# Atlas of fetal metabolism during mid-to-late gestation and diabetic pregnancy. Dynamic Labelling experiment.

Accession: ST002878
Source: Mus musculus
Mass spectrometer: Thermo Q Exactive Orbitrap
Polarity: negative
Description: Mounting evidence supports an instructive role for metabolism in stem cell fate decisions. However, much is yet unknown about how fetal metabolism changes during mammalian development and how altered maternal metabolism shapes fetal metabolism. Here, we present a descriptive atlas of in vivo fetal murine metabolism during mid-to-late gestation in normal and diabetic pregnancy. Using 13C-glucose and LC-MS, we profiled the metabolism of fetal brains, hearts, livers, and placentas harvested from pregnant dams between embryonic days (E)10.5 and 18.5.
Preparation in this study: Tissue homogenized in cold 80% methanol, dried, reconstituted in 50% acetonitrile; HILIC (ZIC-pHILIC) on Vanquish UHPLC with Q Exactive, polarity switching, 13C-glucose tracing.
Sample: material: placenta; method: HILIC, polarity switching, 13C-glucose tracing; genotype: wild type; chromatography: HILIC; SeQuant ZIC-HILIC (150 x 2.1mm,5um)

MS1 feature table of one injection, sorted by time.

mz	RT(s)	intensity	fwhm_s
754.0798	934	1.1e5	21
526.8265	934	9.9e4	27
187.9540	934	9.9e4	17
633.2923	934	9.7e4	27
555.8234	934	9.5e4	34
767.4111	934	9.0e4	21
293.9188	934	8.6e4	24
683.4371	934	8.6e4	21
772.2422	934	8.6e4	21
613.2961	934	8.4e4	27
878.2072	934	7.6e4	17
944.0178	934	7.4e4	21
966.0080	934	7.4e4	17
348.3864	934	7.3e4	30
82.9732	934	7.1e4	20
359.8902	934	7.0e4	50
256.9259	934	6.6e4	17
845.2208	934	6.6e4	21
739.2569	934	6.5e4	21
825.2243	934	6.3e4	21
696.7683	934	6.0e4	21
124.0002	934	6.0e4	20
895.6998	934	6.0e4	21
902.2014	934	5.9e4	17
898.2033	934	5.8e4	21
931.1881	934	5.7e4	21
792.2386	934	5.6e4	21
796.2378	934	5.5e4	21
326.9167	934	5.5e4	53
580.3107	934	5.3e4	27
399.8824	934	5.2e4	53
314.8992	934	5.2e4	34
100.0002	934	5.0e4	17
190.9537	934	5.0e4	17
163.9927	934	4.8e4	14
838.3880	934	4.7e4	17
816.2337	934	4.7e4	17
74.9950	934	4.7e4	20
896.0336	934	4.6e4	17
227.9468	934	4.6e4	17
979.3391	934	4.5e4	17
91.6375	934	4.3e4	17
204.9695	934	4.3e4	14
984.1709	934	4.2e4	17
763.2517	934	4.2e4	21
825.0571	934	4.1e4	17
955.1829	934	4.1e4	17
931.0218	934	4.0e4	13
944.3511	934	4.0e4	13
951.1848	934	3.9e4	17
661.7897	934	3.7e4	30
199.9540	934	3.7e4	13
296.9180	934	3.5e4	17
909.0311	934	3.5e4	17
803.0673	934	3.3e4	21
182.9875	934	3.1e4	31
869.2151	934	3.0e4	13
975.1792	934	3.0e4	21
149.9770	934	2.9e4	14
255.9421	934	2.9e4	13
131.9664	934	2.8e4	14
81.9896	934	2.8e4	21
979.6749	934	2.8e4	17
70.3112	934	2.8e4	14
302.9191	934	2.6e4	23
246.8970	934	2.4e4	27
84.9893	934	2.4e4	14
76.1982	934	2.3e4	14
760.7514	934	2.2e4	13
866.7160	934	2.1e4	13
683.7713	934	2.1e4	17
484.8489	934	1.9e4	40
228.0691	934	1.5e4	339
719.2602	938	7.4e4	21
547.8265	938	2.7e4	37
183.0237	938	2.0e4	14
156.1017	938	1.2e4	31
726.7453	942	1.1e5	11
779.7278	942	1.0e5	17
852.7069	942	8.4e4	24
746.7423	942	8.1e4	11
799.7242	942	7.8e4	11
905.6890	942	7.4e4	11
885.6920	942	7.3e4	11
832.7102	942	6.6e4	11
865.3686	942	6.2e4	17
938.6745	942	5.2e4	14
958.6715	942	3.7e4	27
794.7264	942	3.5e4	20
991.6547	942	2.6e4	24
694.7562	942	2.4e4	60
355.8717	945	1.9e5	10
375.8679	945	1.8e5	10
734.7332	945	1.7e5	10
562.7970	945	1.7e5	10
89.0414	945	1.3e4	745
293.8980	949	1.4e5	10
253.9054	949	1.0e5	10
206.9103	949	5.7e4	17
187.9331	949	5.5e4	13
520.7284	952	1.6e5	10
602.6743	952	1.4e5	10
344.8222	952	1.1e5	10
325.8456	952	6.5e4	10
200.9408	955	1.5e5	31
140.9382	955	6.5e4	27
463.7573	955	5.9e4	14
161.9561	955	4.6e4	27
880.4969	955	3.7e4	20
376.8089	955	3.0e4	27
601.6691	955	2.5e4	20
858.5143	955	2.2e4	20
184.9282	955	2.0e4	24
158.9488	955	1.9e4	27
125.8988	955	1.4e4	24
285.8533	959	1.9e5	31
360.7963	959	1.8e5	31
634.6218	959	1.4e5	20
498.7082	959	1.4e5	24
341.8193	959	9.9e4	27
320.8426	959	9.7e4	24
423.7651	959	8.3e4	24
116.9539	959	7.9e4	17
479.7312	959	6.2e4	24
561.6768	959	6.2e4	20
203.9072	959	5.8e4	20
81.9687	959	5.5e4	27
598.6645	959	5.1e4	20
896.4690	959	4.4e4	20
690.5871	959	4.2e4	17
287.8513	959	4.1e4	31
310.8376	959	3.9e4	17
238.8968	959	3.7e4	27
236.8702	959	3.5e4	14
425.7632	959	3.4e4	24
116.9619	959	3.2e4	24
317.8219	959	3.1e4	14
558.7101	959	3.0e4	17
812.5220	959	3.0e4	20
116.9637	959	3.0e4	14
343.8177	959	2.9e4	24
150.9456	959	2.8e4	20
950.4367	959	2.7e4	17
160.9548	959	2.6e4	20
856.5152	959	2.6e4	20
144.9531	959	2.6e4	20
638.6184	959	2.6e4	17
617.6430	959	2.5e4	17
97.9636	959	2.4e4	24
716.5950	959	2.3e4	14
362.7944	959	2.3e4	24
538.7248	959	2.3e4	14
420.7986	959	2.2e4	24
699.5883	959	2.2e4	14
150.9581	959	2.2e4	24
322.8407	959	2.1e4	24
117.9534	959	1.9e4	24
207.1380	959	1.7e4	489
95.9876	959	1.6e4	14
357.7933	962	2.2e5	17
514.6818	962	2.1e5	20
432.7365	962	2.1e5	20
254.8709	962	1.9e5	17
97.9824	962	1.8e5	20
119.0003	962	1.7e5	20
474.7282	962	1.7e5	20
210.8808	962	1.6e5	17
298.8608	962	1.6e5	17
125.9585	962	1.5e5	31
612.6397	962	1.4e5	20
74.9665	962	1.4e5	20
568.6499	962	1.4e5	20
303.8252	962	1.4e5	17
338.8142	962	1.4e5	17
650.5956	962	1.3e5	17
436.7725	962	1.3e5	20
240.8566	962	1.2e5	17
439.7388	962	1.1e5	17
652.5934	962	8.6e4	17
219.8811	962	8.4e4	17
476.7262	962	8.0e4	17
614.6379	962	8.0e4	20
218.9130	962	7.6e4	17
98.9472	962	7.6e4	20
359.7916	962	7.3e4	20
495.7051	962	7.1e4	14
772.5333	962	7.0e4	17
570.6483	962	6.9e4	17
910.4451	962	6.5e4	17
392.7833	962	6.4e4	20
574.6840	962	5.9e4	20
141.9534	962	5.7e4	27
401.7832	962	5.5e4	17
174.9228	962	5.4e4	17
536.7282	962	5.2e4	17
912.4426	962	5.1e4	17
378.7679	962	5.0e4	17
516.6799	962	5.0e4	17
788.5070	962	4.9e4	14
296.8228	962	4.9e4	17
577.6507	962	4.8e4	14
734.5786	962	4.7e4	17
438.7704	962	4.7e4	17
750.5513	962	4.4e4	14
712.5962	962	4.4e4	14
100.9632	962	4.4e4	20
115.9742	962	4.2e4	14
441.7368	962	4.1e4	17
179.9283	962	4.0e4	14
300.8587	962	3.9e4	14
872.4901	962	3.9e4	17
696.6217	962	3.8e4	20
256.8692	962	3.7e4	14
790.5056	962	3.7e4	14
692.5862	962	3.6e4	17
926.4206	962	3.6e4	14
674.6408	962	3.5e4	14
736.5766	962	3.5e4	20
579.6489	962	3.4e4	14
714.5940	962	3.3e4	14
563.6747	962	3.2e4	20
434.7347	962	3.2e4	17
830.4989	962	3.1e4	14
314.8500	962	3.0e4	24
928.4182	962	3.0e4	14
888.4641	962	2.9e4	14
834.5352	962	2.8e4	14
712.5642	962	2.8e4	14
539.6943	962	2.7e4	14
752.5500	962	2.7e4	14
232.9042	962	2.7e4	14
84.0077	962	2.6e4	51
576.6825	962	2.6e4	14
828.4993	962	2.6e4	14
481.7285	962	2.4e4	17
270.8481	962	2.3e4	20
394.7804	962	2.3e4	14
455.7335	962	2.2e4	14
704.5771	962	2.2e4	14
222.0196	962	2.1e4	24
418.7611	962	2.1e4	20
966.4125	962	2.0e4	14
616.6375	962	1.8e4	14
134.9243	962	1.7e4	20
196.9050	962	1.6e4	20
135.0285	962	1.6e4	129
636.6844	962	1.5e4	14
266.0101	962	1.1e4	20
660.6655	962	1.1e4	14
183.1015	962	1.0e4	236
552.6762	965	1.4e5	24
596.6662	965	9.4e4	24
554.6741	965	7.2e4	24
874.4881	965	4.0e4	14
500.7061	965	2.8e4	20
698.6203	965	2.2e4	17
814.5243	965	2.1e4	17
159.0051	965	2.1e4	17
898.4677	965	1.9e4	14
658.6667	965	1.9e4	14
460.7525	965	1.9e4	24
396.7955	965	1.7e4	17
546.6712	965	1.6e4	17
894.4703	969	5.8e4	20
756.5596	969	5.5e4	20
458.7545	969	5.4e4	24
758.5578	969	3.7e4	20
674.6128	969	3.6e4	24
676.6125	969	3.4e4	20
718.6045	969	2.9e4	24
359.8017	969	1.8e4	24
556.6726	969	1.6e4	17
602.6743	972	9.6e4	14
482.7341	972	9.4e4	17
400.7885	972	7.5e4	14
407.7911	972	7.2e4	14
530.6971	972	2.6e4	24
253.1438	972	1.6e4	98
166.0596	972	1.5e4	95
235.1205	976	1.4e5	216
520.7284	976	1.2e5	14
504.7548	976	1.0e5	10
269.8795	976	9.7e4	17
344.8222	976	9.3e4	17
391.8173	976	7.6e4	17
325.8456	976	6.8e4	17
466.7601	976	6.8e4	14
262.8772	976	6.5e4	17
384.8148	976	4.6e4	13
298.8761	976	2.8e4	34
292.1912	976	2.7e4	133
235.1328	976	2.1e4	153
192.9145	976	1.5e4	30
184.1080	976	1.1e4	139
178.9328	979	1.9e5	23
488.7808	979	1.0e5	13
309.8719	979	8.1e4	13
375.8433	979	8.0e4	17
328.8484	979	6.1e4	13
431.8094	979	4.8e4	13
368.8408	979	4.0e4	13
434.8121	979	3.6e4	13
594.7447	979	3.3e4	13
304.8688	979	2.6e4	17
118.0496	979	2.2e4	403
222.9227	979	2.1e4	20
404.8381	979	1.7e4	71
210.9253	979	1.5e4	30
180.9310	979	1.3e4	24
124.0060	979	1.2e4	126
472.8068	982	1.1e5	17
253.9054	982	8.3e4	27
538.7774	982	5.2e4	17
415.8357	982	3.8e4	13
187.9332	982	3.7e4	23
578.7710	982	3.2e4	13
466.8018	982	2.9e4	10
644.7418	982	2.9e4	13
282.9024	982	2.8e4	20
327.9843	982	2.5e4	102
332.8667	982	1.6e4	133
328.8877	982	1.6e4	51
240.8890	982	1.5e4	68
250.9180	982	1.3e4	30
309.8926	982	1.0e4	13
621.8573	982	1.0e4	13
116.0704	982	8.7e3	88
123.0074	982	8.1e3	41
114.9568	982	7.5e3	44
456.8333	986	1.2e5	30
293.8980	986	1.1e5	34
359.8693	986	8.4e4	34
393.9557	986	3.7e4	78
433.9480	986	3.4e4	51
562.7963	986	3.4e4	31
465.8327	986	2.8e4	27
284.8976	986	2.5e4	27
399.8626	986	2.5e4	30
572.7666	986	2.0e4	30
750.7073	986	1.9e4	13
210.0799	986	1.7e4	85
678.7310	986	1.5e4	27
388.8647	986	1.5e4	44
490.8210	986	1.5e4	44
280.8817	986	1.2e4	78
166.0468	986	1.1e4	102
101.9795	986	9.4e3	34
195.0499	986	9.0e3	92
465.8082	986	8.5e3	24
237.9313	989	9.8e4	105
522.8031	989	5.1e4	27
628.7677	989	3.0e4	27
286.9244	989	2.9e4	78
450.8283	989	2.8e4	37
556.7927	989	2.4e4	37
499.9199	989	2.3e4	61
398.8390	989	2.1e4	258
375.8657	989	2.0e4	24
605.8837	989	1.8e4	37
109.9846	989	1.7e4	119
302.8979	989	1.6e4	41
840.6974	989	1.4e4	31
596.7862	989	1.3e4	24
505.8252	989	1.3e4	20
734.7338	989	1.2e4	17
74.9951	989	1.1e4	65
325.1836	989	1.1e4	219
107.0349	989	1.1e4	41
343.8954	992	8.8e4	68
184.9665	992	6.0e4	182
449.8591	992	1.6e4	61
426.9743	992	1.5e4	146
384.8571	992	1.2e4	68
645.8760	992	1.0e4	34
312.9135	996	1.4e5	106
506.8303	996	5.1e4	37
166.9561	996	2.9e4	182
498.7982	996	2.8e4	179
347.8848	996	2.8e4	38
546.8229	996	2.7e4	34
367.8807	996	2.5e4	27
408.8545	996	2.1e4	24
202.9515	996	2.1e4	116
372.8919	996	2.1e4	65
504.8031	996	1.7e4	71
383.8880	996	1.7e4	55
540.8179	996	1.6e4	38
368.8824	996	1.6e4	113
422.8557	996	1.5e4	78
477.8175	996	1.3e4	96
386.8460	996	1.2e4	27
580.8106	996	1.2e4	34
489.8517	996	1.1e4	27
550.7855	996	1.0e4	48
399.8826	996	9.9e3	20
293.8902	996	9.4e3	38
493.8105	996	9.3e3	24
438.8639	996	9.2e3	31
261.0675	996	9.1e3	248
171.0763	996	7.5e3	41
